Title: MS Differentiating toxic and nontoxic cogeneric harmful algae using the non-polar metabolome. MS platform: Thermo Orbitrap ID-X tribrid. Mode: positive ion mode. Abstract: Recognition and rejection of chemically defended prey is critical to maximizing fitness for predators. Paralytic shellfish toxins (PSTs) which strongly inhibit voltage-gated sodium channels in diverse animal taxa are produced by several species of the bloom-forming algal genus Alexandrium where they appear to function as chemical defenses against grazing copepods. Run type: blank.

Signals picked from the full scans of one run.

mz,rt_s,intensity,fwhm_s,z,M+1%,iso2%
901.899,661,4.8e5,5,1,65,20
438.197,661,5.3e4,26,-,-,-
280.162,663,2.0e5,147,-,-,-
490.869,663,9.6e4,81,-,-,-
566.570,663,5.2e4,4,-,-,-
352.898,664,1.5e5,101,-,-,-
614.818,664,1.0e5,84,-,-,-
383.331,664,8.6e4,6,-,-,-
250.178,664,6.2e4,31,-,-,-
481.399,664,5.4e4,5,-,-,-
393.291,665,1.3e5,4,-,-,-
173.449,665,8.1e4,12,-,-,-
158.081,665,7.0e4,65,-,-,-
437.345,666,6.2e4,24,-,-,-
393.291,667,1.6e5,4,-,-,-
167.034,667,1.2e5,40,-,-,-
469.329,667,5.5e4,37,-,-,-
158.964,668,1.6e5,96,-,-,-
173.449,668,7.2e4,7,-,-,-
283.175,669,5.1e4,9,-,-,-
393.291,670,1.4e5,4,1,16,-
784.578,671,5.9e4,34,-,-,-
380.280,672,1.3e5,86,-,-,-
956.752,674,5.1e4,9,-,-,-
217.105,674,1.2e5,98,-,-,-
173.448,674,7.2e4,14,-,-,-
481.399,674,5.3e4,13,-,-,-
296.258,675,7.4e4,14,-,-,-
750.793,675,1.0e5,62,-,-,-
393.291,676,1.4e5,5,-,-,-
453.167,678,5.3e4,20,-,-,-
929.931,678,1.9e5,6,1,81,23
436.325,679,6.9e4,37,-,-,-
225.196,682,7.0e4,4,-,-,-
285.154,682,5.4e4,21,-,-,-
682.806,683,1.0e5,76,-,-,-
173.449,683,6.9e4,11,-,-,-
465.377,684,1.4e5,20,-,-,-
408.308,684,1.4e5,96,-,-,-
360.324,684,7.8e4,63,-,-,-
752.790,684,6.7e4,34,-,-,-
684.803,684,6.5e4,24,-,-,-
432.238,685,6.9e4,24,-,-,-
393.291,685,1.5e5,13,-,-,-
383.331,685,1.0e5,23,-,-,-
430.243,685,7.5e4,21,-,-,-
822.755,686,8.3e4,3,-,-,-
876.801,686,7.0e4,3,-,-,-
850.786,686,5.6e4,7,-,-,-
580.585,687,8.1e4,50,-,-,-
558.857,687,7.8e4,59,-,-,-
415.273,688,1.4e5,46,-,-,-
173.448,688,7.7e4,9,-,-,-
525.525,688,7.0e4,34,-,-,-
820.778,688,6.2e4,13,-,-,-
498.901,689,3.6e5,77,-,-,-
888.765,689,5.9e4,6,-,-,-
608.616,689,6.7e4,31,-,-,-
383.204,690,3.0e5,105,-,-,-
553.557,690,6.7e4,23,-,-,-
354.895,690,5.3e4,5,-,-,-
420.885,691,2.7e5,72,-,-,-
216.923,691,2.3e5,24,-,-,-
663.454,691,8.8e4,27,-,-,-
954.756,691,6.2e4,32,-,-,-
524.522,692,1.7e5,68,-,-,-
406.329,692,1.2e5,122,-,-,-
886.768,692,6.9e4,57,-,-,-
548.828,693,6.7e4,88,-,-,-
261.131,695,2.2e5,121,-,-,-
478.844,695,9.5e4,105,-,-,-
305.157,695,9.5e4,74,-,-,-
818.781,695,7.6e4,29,-,-,-
173.448,695,7.5e4,9,-,-,-
552.553,696,1.8e5,57,-,-,-
296.258,696,8.3e4,24,-,-,-
412.853,696,7.1e4,9,-,-,-
383.331,697,8.6e4,13,-,-,-
957.962,697,7.1e4,6,1,58,-
393.291,698,1.4e5,9,-,-,-
474.435,698,1.1e5,12,-,-,-
422.882,698,1.0e5,80,-,-,-
583.879,699,5.4e4,8,-,-,-
384.207,700,8.6e4,13,-,-,-
830.807,700,5.5e4,18,-,-,-
760.822,701,2.3e5,37,-,-,-
435.322,701,2.2e5,128,-,-,-
692.835,701,2.2e5,85,-,-,-
804.547,701,1.3e5,54,-,-,-
783.575,701,1.0e5,13,-,-,-
691.418,701,9.2e4,44,-,-,-
719.854,701,5.1e4,6,-,-,-
429.240,701,3.5e5,67,-,-,-
488.872,701,2.7e5,106,-,-,-
556.860,701,2.3e5,92,1,13,-
964.784,701,1.5e5,10,1,18,-
626.844,701,7.7e4,28,-,-,-
762.819,701,7.1e4,13,-,-,-
1034.769,701,5.7e4,4,-,-,-
624.847,702,2.2e5,82,-,-,-
